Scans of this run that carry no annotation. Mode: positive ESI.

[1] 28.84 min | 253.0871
strong (>30%): 235.1163 196.1089 236.1256 138.0420
medium (5-30%): 210.9883 178.1505 195.0641 193.0330 207.2439 217.0993
weak (<5%): 138.9818 151.0433 169.0015

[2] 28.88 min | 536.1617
strong (>30%): 299.0595 281.0490 149.0437 415.0337
medium (5-30%): 344.9738 476.3184 167.0543 359.0257 221.0826 223.0618 239.0933 341.0151
weak (<5%): 184.0717 163.0143

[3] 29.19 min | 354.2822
strong (>30%): 103.0746 175.0841 337.1941
medium (5-30%): 266.9532 336.3463

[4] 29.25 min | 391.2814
strong (>30%): 279.0682 148.9574 113.0328
medium (5-30%): 166.9766 260.9967 373.2831 330.9630
weak (<5%): 346.2634

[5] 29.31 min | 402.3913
strong (>30%): 357.2688 384.2739
medium (5-30%): 339.1104 297.2115 385.2626 366.3094 355.9299 279.2956

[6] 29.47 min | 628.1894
strong (>30%): 341.3764 611.4081 610.5129 371.0811 593.0903 568.3939
medium (5-30%): 355.1176 383.3305 439.3690 342.3473 609.6354 445.1617 570.4951 372.2935

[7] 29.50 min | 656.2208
strong (>30%): 371.0426 354.9807 445.0493
medium (5-30%): 222.9686 593.1170 638.3558 596.2816 553.2114 206.9905 598.3745
weak (<5%): 574.4756 429.0963 225.1093

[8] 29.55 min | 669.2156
strong (>30%): 545.4869 651.5328 571.5184 609.3868 611.6262 593.4993 652.5684
medium (5-30%): 650.8548 608.7376 659.6595 610.4730 624.6335 626.1170 283.1718

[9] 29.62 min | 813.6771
strong (>30%): 628.5189 183.9698
medium (5-30%): 795.6313 728.4268 627.6424 796.5769 606.6287 184.9585 754.5642 715.6361 756.6454
weak (<5%): 207.9066 729.4427

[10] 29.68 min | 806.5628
strong (>30%): 184.0274 621.6231 747.3989
medium (5-30%): 788.5444 748.4512 789.4308 665.6904 623.5540 703.0132 650.4813
weak (<5%): 762.1616

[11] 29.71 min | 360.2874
strong (>30%): 343.2535 311.2002 293.1847 215.0971 161.1106 175.1061 187.1004 269.2855
medium (5-30%): 201.1263 149.0509 135.1345 163.0836 173.1558 223.1239

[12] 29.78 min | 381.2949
strong (>30%): 363.2809 321.2312
medium (5-30%): 364.2378 289.1733 345.2566 153.1395 109.0705 251.1674 123.0969 303.2583 353.3232 339.4037 253.2466 319.3218

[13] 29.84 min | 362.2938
strong (>30%): 345.2269 313.1921 295.1306
medium (5-30%): 162.0974 271.2154 161.0471 215.1461 344.1523 285.1763 217.1563 203.1186 190.1282 187.1239 216.2016

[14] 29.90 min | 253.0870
strong (>30%): 235.2070 196.1503 236.1441 138.1341
medium (5-30%): 195.0351 178.1738 211.0566 193.0315 210.1935 155.9429 217.1713
weak (<5%): 197.1614 194.0503 154.1356

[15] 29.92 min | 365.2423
strong (>30%): 365.2431
medium (5-30%): 266.2822
weak (<5%): 267.2857 261.0971 123.1166 147.1154 137.1317 163.1510 153.8708 99.0812 189.1300 280.7935 106.8796 342.0891

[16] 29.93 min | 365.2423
strong (>30%): 347.2375 307.2602 305.1452
medium (5-30%): 267.2591 348.2331 297.2199 329.3551 185.1723 306.2300 302.2127 321.2419 323.2426 265.3255 309.3473

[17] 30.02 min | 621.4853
strong (>30%): 184.0721 185.0756
medium (5-30%): 186.0763

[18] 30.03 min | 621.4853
strong (>30%): 183.9588 184.9574
medium (5-30%): 185.9852 603.3442

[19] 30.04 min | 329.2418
strong (>30%): 252.9373 311.1078 250.9535
medium (5-30%): 269.2143 320.2303 312.0962 187.1534 174.9506 255.1668 283.0753 176.9995 195.0746 287.2553 197.0780

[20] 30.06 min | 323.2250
strong (>30%): 305.2534 291.2480
medium (5-30%): 263.1761 306.1624 169.1563 278.2092 287.1751 123.1458 280.3345 262.1373 165.1378 253.1321 178.2256 265.1355

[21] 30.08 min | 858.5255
strong (>30%): 673.5890 840.6129 771.5938
medium (5-30%): 184.1075 822.6176 799.6116 651.6547 800.5735 841.6907 801.7236 678.4364 798.6300 728.5898 718.5941

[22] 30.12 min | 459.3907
strong (>30%): 403.2169 399.2865 441.2993 442.2941
medium (5-30%): 400.2530 427.3546 175.0897 414.1390 401.3539 423.4918 415.4954 402.2916 404.3091 396.1972

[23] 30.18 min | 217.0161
strong (>30%): 158.0198 199.0911 173.0361 189.1552 200.0671
medium (5-30%): 147.0470 155.0476 175.1935 118.8972 125.0619 136.9148 122.9831 172.2200 143.0753

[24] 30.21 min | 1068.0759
strong (>30%): 112.0751 604.0729 576.0783

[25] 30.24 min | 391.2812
strong (>30%): 148.9967 279.0941 113.0526 261.0489
medium (5-30%): 167.0401 233.0266 71.0972 373.2457 289.2374
weak (<5%): 331.1310 251.0965

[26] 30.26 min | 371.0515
strong (>30%): 195.0348
medium (5-30%): 116.9674 329.0052 310.9948 268.9481 371.0521
weak (<5%): 355.0676 353.0419 285.0082

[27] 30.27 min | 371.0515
strong (>30%): 355.0209 328.9349
medium (5-30%): 353.1112 311.1239 194.9230 259.1359 294.9597

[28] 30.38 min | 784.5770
strong (>30%): 184.0043 725.5406
medium (5-30%): 599.4515 766.5591 184.9698 643.4995 724.5840 501.2583 726.5292
weak (<5%): 767.4896

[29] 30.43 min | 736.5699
strong (>30%): 184.0108
medium (5-30%): 185.0223 186.0651 718.5790 676.7004
weak (<5%): 595.5402 678.4805

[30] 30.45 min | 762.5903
strong (>30%): 183.9584
medium (5-30%): 577.4755 219.0539 744.5481 184.9102 705.4200 642.3640 745.4572 719.2887 704.4066 185.9459 621.4071
weak (<5%): 405.2452 703.4819

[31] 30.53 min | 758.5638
strong (>30%): 183.9595
medium (5-30%): 699.5078 281.0088 503.1934 740.4312
weak (<5%): 617.5093 741.3472 429.1263

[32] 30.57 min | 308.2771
strong (>30%): 251.2084 236.1934
medium (5-30%): 248.1545 250.2223 291.2435 179.1768 290.2572 235.2251 139.1485 138.1271 211.1727 280.2870 249.1655 263.1478

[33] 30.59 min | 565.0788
strong (>30%): 195.0345
medium (5-30%): 184.0720 329.0050 371.0507 310.9959 100.1113 268.9435
weak (<5%): 161.0297 316.8149 245.1604 561.9777 507.1970 90.9258 427.6628

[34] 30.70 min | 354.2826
strong (>30%): 103.0458 175.0224 337.2048
medium (5-30%): 336.2953 267.0564

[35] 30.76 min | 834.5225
strong (>30%): 747.4550 775.5657 649.6261 184.0104
medium (5-30%): 817.3481 774.5897 356.1447 791.4370 651.5709 356.9859 627.6565 816.2866 355.0851 777.8527

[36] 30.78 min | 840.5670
strong (>30%): 655.5482
medium (5-30%): 822.5471 184.0252 505.2697 781.5400 479.3090 506.2926 480.1599 482.2753
weak (<5%): 481.2406

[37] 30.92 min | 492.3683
strong (>30%): 474.2820 447.2842 125.9348
medium (5-30%): 475.3643 433.2579 264.2135 448.1418 411.1206
weak (<5%): 432.2728

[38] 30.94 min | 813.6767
strong (>30%): 628.5608 184.0111
medium (5-30%): 795.7374 627.5638 728.6294 796.6223 673.4718 729.6027 755.5886
weak (<5%): 715.7068 753.4700

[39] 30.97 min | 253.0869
strong (>30%): 235.1398 196.1241 236.1616
medium (5-30%): 138.0380 211.0989 178.0881 193.1015 195.0966 217.1799 194.1634
weak (<5%): 221.2640 168.9278

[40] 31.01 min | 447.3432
strong (>30%): 431.0042 288.9844 141.1573 429.2822
medium (5-30%): 307.1699 99.0777 335.2035 85.0755 279.0783 401.2355 387.1672 349.1705 166.9783 402.3448

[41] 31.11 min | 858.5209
strong (>30%): 673.5212 840.5253 799.5272 771.5363
medium (5-30%): 184.0242 798.5450 822.5823 651.5892 779.2985 585.9584 795.6271 717.6233 752.2875 800.5056

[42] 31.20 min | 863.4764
strong (>30%): 505.2144 479.1910
medium (5-30%): 845.5040 407.2523 381.1954 461.2912
weak (<5%): 487.2422

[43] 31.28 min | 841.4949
strong (>30%): 657.5693 824.3643
medium (5-30%): 184.1101 782.5463 757.6686 744.4929 670.4838 386.1412 825.1469 359.2276 383.2788 755.4817 701.4866 783.7198

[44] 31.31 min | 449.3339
strong (>30%): 431.4941 449.3284 389.2524 432.4349
medium (5-30%): 433.1956 391.1381 407.2869 285.1332 309.1835 405.1444 290.2381 403.9602 361.4341 135.1054

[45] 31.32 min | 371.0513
strong (>30%): 355.0293 328.9260
medium (5-30%): 353.1181 194.9896 259.1856 311.1353 294.9456
weak (<5%): 329.6638

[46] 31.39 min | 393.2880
strong (>30%): 281.0734 148.9450 280.0745 149.9682 375.3384 319.2296 150.9919 333.2353 113.1247
medium (5-30%): 114.1553 263.0875 262.0235 279.1347 168.0448

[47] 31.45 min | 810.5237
strong (>30%): 183.9953 751.5382 625.5930
medium (5-30%): 792.5803 750.7806 752.4894 509.2199 627.5903 669.6476 728.5562 793.5172
weak (<5%): 774.6438

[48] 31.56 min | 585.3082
strong (>30%): 527.4626 567.2745 542.3716 568.2459 524.5772 461.4065 525.2955
medium (5-30%): 194.9136 526.4479 555.6351 540.4441 507.2313 529.4054 466.2932

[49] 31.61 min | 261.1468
strong (>30%): 204.1727 202.1574 243.2102 243.1323 243.1730 135.1157 173.1290 201.1353
medium (5-30%): 219.1087 164.1414 204.1304 214.2077 238.7465 244.1574

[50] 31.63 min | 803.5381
strong (>30%): 184.0721
medium (5-30%): 733.1517 413.2627 185.0755 146.9805 124.9999
weak (<5%): 206.9354 663.7493 659.8724 198.9553

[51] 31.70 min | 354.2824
strong (>30%): 103.0583 175.0649 337.2241
medium (5-30%): 267.0199 336.3561
weak (<5%): 88.0662

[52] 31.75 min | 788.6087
strong (>30%): 184.0082 603.5513
medium (5-30%): 770.5577 505.3223 647.5721 728.6063 185.0033 729.4792 771.6505
weak (<5%): 478.3825

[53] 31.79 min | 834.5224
strong (>30%): 747.6294 775.5017 649.6451
medium (5-30%): 184.0279 816.7319 651.4918 355.1068 791.9185 817.4628 746.7075 502.9090 550.5356 648.9486 761.5544

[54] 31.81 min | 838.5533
strong (>30%): 653.6306
medium (5-30%): 779.6130 820.5251 183.9663 337.2365
weak (<5%): 652.4823 700.5797

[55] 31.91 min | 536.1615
strong (>30%): 299.0596 149.0437 281.0490 344.9739
medium (5-30%): 167.0542 359.0254 415.0338 221.0826 225.0409 104.1064 223.0618 184.0721 239.0930
weak (<5%): 341.0152

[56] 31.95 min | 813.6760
strong (>30%): 628.5629 184.0069
medium (5-30%): 795.6173 728.5356 796.6251 627.6450 208.0621 754.5576 726.6765 673.5029 715.3069 755.5327
weak (<5%): 461.0717 185.0602

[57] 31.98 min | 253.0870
strong (>30%): 235.1446 196.1241 138.1124 236.2237
medium (5-30%): 211.0113 178.1283 194.9819 193.1634 194.1206 139.0927

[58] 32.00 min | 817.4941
strong (>30%): 799.4177 632.6359 183.9863 361.2229 359.2684
medium (5-30%): 645.4711 185.0196 757.5696 481.3092 478.3316 781.6338 479.2637 800.5199 765.6787

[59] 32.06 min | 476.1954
strong (>30%): 459.1504
medium (5-30%): 369.1248 458.2263 220.9575 295.1161 443.2386

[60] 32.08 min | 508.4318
strong (>30%): 490.3522 445.1797 491.3760 449.1853 448.1200 157.1014 463.3166
medium (5-30%): 450.1247 297.1955 269.0585 241.1124 307.0577 337.2354 309.2888

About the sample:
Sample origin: Mus musculus
Sample: material: lung; method: LC-MS/MS lipidomics, HSS T3 column, Velos Orbitrap, positive mode; strain: C57BL/6J
Project: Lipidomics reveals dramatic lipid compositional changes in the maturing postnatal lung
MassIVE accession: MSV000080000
